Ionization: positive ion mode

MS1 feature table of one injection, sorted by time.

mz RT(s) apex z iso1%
186.959 7 3.4e1 - -
145.932 14 4.2e1 - -
145.928 18 3.3e1 - -
117.934 20 3.7e1 - -
186.958 23 3.4e1 - -
118.942 25 3.3e1 - -
186.954 34 3.4e1 - -
143.960 37 3.9e1 - -
118.943 37 3.4e1 - -
158.961 38 7.9e1 1 18
112.112 40 6.7e1 - -
129.138 42 9.0e1 - -
230.889 42 3.4e1 - -
129.024 43 5.5e1 - -
203.973 43 5.3e1 - -
843.779 43 3.7e1 - -
900.794 43 1.4e2 1 58
399.902 43 1.4e2 - -
314.915 43 1.3e2 - -
559.848 43 1.2e2 - -
263.932 43 1.2e2 - -
415.878 43 1.1e2 - -
313.916 43 1.0e2 - -
100.025 43 9.9e1 - -
560.852 43 9.0e1 - -
344.869 43 8.9e1 - -
265.930 43 8.5e1 - -
466.862 43 8.3e1 - -
613.869 43 7.7e1 - -
610.878 43 7.1e1 - -
149.954 43 6.9e1 - -
402.900 43 6.6e1 - -
588.810 43 6.5e1 - -
132.999 43 6.4e1 - -
679.828 43 6.3e1 - -
696.805 43 6.0e1 - -
684.810 43 5.6e1 - -
694.802 43 4.9e1 - -
130.968 43 4.8e1 - -
704.793 43 4.8e1 - -
